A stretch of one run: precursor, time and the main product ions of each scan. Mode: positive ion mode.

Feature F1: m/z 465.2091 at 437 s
very strong	294.299 465.208
strong	295.302 463.270
medium	111.035 124.993 149.122 166.052 167.008 213.024 231.090 235.145 238.000 297.963 310.282 312.306 312.375 313.124

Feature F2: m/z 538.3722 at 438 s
very strong	184.068
medium	104.104 185.070 538.372
weak	124.996 506.342 520.359

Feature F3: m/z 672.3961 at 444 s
very strong	184.066 489.334
medium	95.084 124.999 146.976 185.068 264.263 375.278 397.718 467.348 468.359 490.340 506.346 613.323 614.326 672.396
weak	56.045 212.121

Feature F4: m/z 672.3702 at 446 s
very strong	489.318
strong	146.970 184.059 490.319 613.302 672.378
medium	147.071 264.247 467.338 478.289 489.363 614.298 615.296
weak	107.096 220.119 302.229 310.152 457.882

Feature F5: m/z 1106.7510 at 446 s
very strong	808.522
strong	809.527
medium	146.970 184.060 625.466 749.455 750.454 810.529
weak	626.474 751.459

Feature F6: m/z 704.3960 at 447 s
very strong	184.059
medium	339.261 704.398
weak	99.073 121.095 155.000 164.108 185.061 279.246 313.248 339.317 340.263 341.283 492.148 502.280 521.345 521.375 643.959

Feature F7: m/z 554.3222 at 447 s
very strong	369.320
medium	155.004 173.013 370.324 382.315
weak	98.981 184.065 383.322

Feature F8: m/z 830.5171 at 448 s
very strong	647.458
strong	184.065 648.463 771.449 830.513
medium	649.455 772.451
weak	124.997 146.976 185.067 339.272 341.286 562.255 647.576 650.479 773.460 814.508 829.007

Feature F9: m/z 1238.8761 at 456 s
very strong	184.071
strong	786.590
medium	787.593
weak	185.074 788.595

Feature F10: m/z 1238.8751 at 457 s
very strong	184.071
strong	786.591
medium	787.594
weak	185.074 788.596

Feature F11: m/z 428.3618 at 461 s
very strong	428.362
medium	144.097 369.290
weak	95.081 96.086 109.097 111.114 146.061 163.008 170.988 174.987 184.068 267.254 282.155 285.268 311.283 312.324 370.290

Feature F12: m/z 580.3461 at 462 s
very strong	395.342
strong	396.344
medium	98.983 155.006 173.015 321.307 408.337
weak	97.099 106.046 109.097 123.113 184.067 196.030 303.292 322.307 409.336 475.307

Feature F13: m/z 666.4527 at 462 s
very strong	184.069
medium	185.075 622.015
weak	108.996 121.115 124.996 163.071 227.127 285.017 303.046 339.279 342.367 367.289 447.290 481.379 505.251 505.803 666.455

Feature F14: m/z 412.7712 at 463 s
very strong	337.200
strong	319.189
medium	124.997 163.013 320.192 338.201 341.233 355.213 359.239
weak	154.941 180.957 184.070 213.045 224.105 321.206 323.221 324.221 339.219

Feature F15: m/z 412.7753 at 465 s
very strong	337.203
strong	319.191
medium	181.026 184.071 320.198 338.208 341.233 355.219
weak	124.997 133.067 136.929 163.013 180.955 321.204 339.213 340.329 377.258 395.392

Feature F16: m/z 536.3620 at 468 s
very strong	395.345
strong	184.070 337.203
medium	142.021 151.988 155.006 159.115 165.049 173.017 178.064 198.956 319.196 321.312 364.355 366.331 396.347 397.352 506.347

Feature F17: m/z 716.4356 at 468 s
very strong	184.070
medium	533.373 577.506
weak	124.997 172.102 185.074 265.245 339.283 373.091 392.287 503.772 506.345 534.375 535.377 578.508 655.346 657.362 716.438

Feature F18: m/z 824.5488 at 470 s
very strong	184.070
medium	162.952 185.072 824.538
weak	123.113 339.279 362.142 369.261 398.266 506.346 603.529 604.528 736.456 737.472 765.471 766.474 767.468 808.572

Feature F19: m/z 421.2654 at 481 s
very strong	155.007
strong	124.998 163.011 174.987 184.069 199.022 334.173
medium	98.984 130.992 137.134 140.998 170.993 185.005 186.988 225.034 227.036 321.006 335.166

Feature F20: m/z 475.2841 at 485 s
very strong	251.041 307.100
strong	363.161
medium	252.042 308.106 364.165
weak	137.041 147.112 184.070 309.101 365.162 419.224

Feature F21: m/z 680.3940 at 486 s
very strong	495.390
strong	184.068
medium	109.097 155.103 173.114 229.136 341.290 353.259 496.393
weak	106.044 185.071 227.118 242.132 267.261 276.085 342.300 421.264 678.441

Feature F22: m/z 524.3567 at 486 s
very strong	184.068 383.341
strong	104.104 185.071
medium	110.059 133.085 321.207 337.199 341.296 342.301 348.358 352.361 353.344 377.913 384.344 506.344 524.359
weak	191.178

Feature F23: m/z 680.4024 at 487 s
very strong	184.069 495.395
strong	496.397
medium	109.100 155.104 185.075 242.135 341.298
weak	111.078 119.082 123.113 155.004 173.114 196.128 267.265 353.264 354.294 496.494

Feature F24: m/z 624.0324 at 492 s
very strong	622.028
medium	540.005
weak	475.991 477.988 558.013

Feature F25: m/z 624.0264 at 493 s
very strong	622.023
medium	539.999
weak	477.982 558.008

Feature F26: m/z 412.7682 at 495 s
very strong	319.187 337.198
strong	338.198
medium	106.986 124.996 163.011 166.058 184.071 319.227 320.194 341.226
weak	128.983 136.924 198.964 224.097 240.106 312.824 321.203

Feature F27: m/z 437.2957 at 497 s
very strong	112.998 169.023
strong	184.070
weak	100.998 109.099 118.945 126.093 150.985 193.026 197.099 209.992 237.062 261.089 298.201 313.196 334.248 337.203 381.338

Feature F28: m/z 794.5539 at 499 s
very strong	184.072
medium	535.434 606.552 617.510
weak	146.980 185.074 186.076 341.304 536.438 599.500 605.543 607.551 618.512 635.519 636.521 653.547 654.543 749.505

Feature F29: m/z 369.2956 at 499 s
very strong	369.297
medium	137.131 339.220
weak	125.067 125.089 133.099 139.079 148.113 155.065 165.091 169.056 185.013 283.991 297.061 299.179 309.960 311.293 312.295

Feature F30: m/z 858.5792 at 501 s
very strong	184.073
strong	675.515 799.508 858.576
medium	676.515 800.511 856.554
weak	146.983 185.075 206.135 268.019 339.292 427.838 502.347 531.219 603.526 677.521 801.505

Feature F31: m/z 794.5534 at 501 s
very strong	184.073
medium	495.401 535.429 617.510 635.522
weak	146.982 180.142 185.075 186.077 227.126 341.301 496.406 536.436 606.554 625.511 653.546 654.556 786.596

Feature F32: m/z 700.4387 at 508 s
very strong	517.376 641.365
strong	184.070 339.281 518.378 642.370 700.434
medium	146.978 313.270 495.393
weak	279.262 364.249 469.261 496.394 507.358 517.438 519.387 643.364

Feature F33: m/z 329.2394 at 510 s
very strong	105.067 107.082 117.067 119.082 131.083 133.097 143.081 159.111 171.113 173.127 187.144 329.240
strong	121.098 135.111 145.098 147.112 193.114 201.158

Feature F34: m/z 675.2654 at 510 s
very strong	184.068
strong	675.267
weak	185.071 409.167

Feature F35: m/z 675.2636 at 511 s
very strong	184.068 675.264
medium	367.181
weak	124.997 170.983 185.071 264.332 313.266 329.235 341.297 376.152 409.164 410.176 471.116 489.327 579.427 605.313 673.240

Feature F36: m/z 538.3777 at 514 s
very strong	397.362
medium	184.070 366.368 398.363
weak	97.099 109.100 142.022 155.009 190.936 198.041 216.061 264.268 323.321 367.375 399.366 400.375 477.327 506.346

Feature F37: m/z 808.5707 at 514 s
very strong	146.979 808.571
strong	184.070 625.507 749.497
medium	603.524 604.528 626.508 750.501
weak	465.230 627.513 751.504

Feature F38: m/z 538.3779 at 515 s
very strong	397.360
strong	398.365
medium	366.365 399.363
weak	98.983 155.009 216.060 264.265 325.170 367.368 397.431 477.328 485.237

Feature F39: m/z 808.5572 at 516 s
very strong	146.977 808.555
strong	625.495 749.483
medium	184.067 603.514 604.516 626.498 750.487
weak	465.221 627.503 751.488

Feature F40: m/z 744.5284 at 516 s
very strong	603.513
strong	604.516
medium	184.066 605.520
weak	263.227 267.258 306.268 337.261

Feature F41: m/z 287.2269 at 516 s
very strong	105.066 131.081
strong	117.066 143.079 145.096 269.217
medium	106.067 129.064 132.084 142.071 146.101 147.108 157.095 175.109 203.170 213.152 243.203 287.225

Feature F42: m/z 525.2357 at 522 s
very strong	525.236
medium	184.073
weak	123.052 124.996 133.067 149.133 167.149 185.076 265.070 337.203 339.219 339.948 341.303 341.351 391.160 392.159 392.193 507.358

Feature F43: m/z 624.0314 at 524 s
very strong	622.029
medium	540.005
weak	477.988 558.015

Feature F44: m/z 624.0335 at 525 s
very strong	622.028
medium	540.005
weak	477.988 558.016

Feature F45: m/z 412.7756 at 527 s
very strong	337.202
strong	319.193
medium	124.998 163.015 184.071 198.968 320.194 338.204 341.230 355.214
weak	55.963 118.925 186.970 228.975 233.154 337.105 339.213 387.245

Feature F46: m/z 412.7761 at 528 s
very strong	337.205
strong	163.015 184.072 319.193 338.206
medium	106.989 125.000 165.030 181.022 320.195 321.202 356.222 359.241
weak	64.976 101.071 165.058 299.193 341.188

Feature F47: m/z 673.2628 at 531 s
very strong	673.264
medium	184.074 204.086
weak	114.057 119.083 146.978 168.062 169.910 186.072 313.265 329.251 369.762 383.028 406.144 425.243 524.164 579.202 671.285

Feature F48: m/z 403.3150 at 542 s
very strong	403.316
medium	103.007 117.957 119.959 127.114 129.940 131.080 137.099 137.966 171.139 189.001 245.948 247.933 264.266 278.004 285.962 287.127 395.965

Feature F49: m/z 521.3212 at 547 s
very strong	521.320
strong	184.072
medium	199.098 350.377 351.383 352.347 519.411
weak	110.074 169.084 204.042 231.100 278.113 313.213 321.185 335.192 365.303 405.303 425.259

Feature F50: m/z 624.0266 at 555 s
very strong	622.024
medium	540.000
weak	477.983 558.010

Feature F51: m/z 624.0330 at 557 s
very strong	622.028
medium	540.005
weak	477.989 558.016

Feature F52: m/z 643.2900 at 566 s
very strong	643.290
medium	184.071
weak	115.969 121.024 133.102 133.839 151.013 162.079 209.145 249.198 271.018 293.040 328.065 341.180 341.305 367.232 435.785 570.362

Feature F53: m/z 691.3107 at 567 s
very strong	691.310
strong	264.268
medium	138.053 184.072 186.074 518.497 536.504
weak	126.058 132.104 144.062 168.062 204.086 252.268 282.276 306.130 337.196 476.232 518.591

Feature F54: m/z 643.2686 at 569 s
very strong	643.270
weak	119.025 127.072 133.084 184.068 185.070 209.073 264.252 350.083 375.157 391.151 399.175 447.467 457.301 506.349 567.282 621.278 641.405

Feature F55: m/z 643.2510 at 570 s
very strong	643.250
weak	168.127 185.083 294.115 373.222 375.144 391.137 393.174 435.298 486.705 558.921 573.812 599.369 604.485 619.512 623.282 625.040 639.877

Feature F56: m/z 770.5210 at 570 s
very strong	184.061
strong	629.509
medium	341.285 627.497 630.514 631.509
weak	107.079 119.076 135.104 146.970 163.997 185.063 267.248 310.286 332.270 363.267 628.491 632.528

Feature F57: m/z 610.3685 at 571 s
very strong	425.369
medium	154.998 173.008 184.062 426.374 438.367
weak	98.976 106.042 109.093 146.851 161.081 175.013 201.147 305.076 363.059 439.380 453.195 505.333

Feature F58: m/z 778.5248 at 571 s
very strong	184.061
medium	146.972 387.264 599.471
weak	119.077 124.990 173.121 185.065 264.251 361.248 363.260 385.248 388.268 390.283 392.271 591.499 597.437 723.449

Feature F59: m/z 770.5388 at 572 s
very strong	184.065
strong	627.511 629.523 630.524
medium	341.289 628.511
weak	95.083 105.066 120.960 123.108 147.114 185.066 267.257 330.263 342.296 631.536 711.499 768.542

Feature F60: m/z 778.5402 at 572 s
very strong	184.066
strong	387.273
medium	95.081 146.975 185.067 361.261 388.277 637.534
weak	135.112 186.072 307.290 389.288 597.465 599.476 638.535 721.406 723.466 775.518

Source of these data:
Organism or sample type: Homo sapiens
Acquired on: maXis
Method: organic extract, maXis
Material: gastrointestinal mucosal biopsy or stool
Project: Human dataset
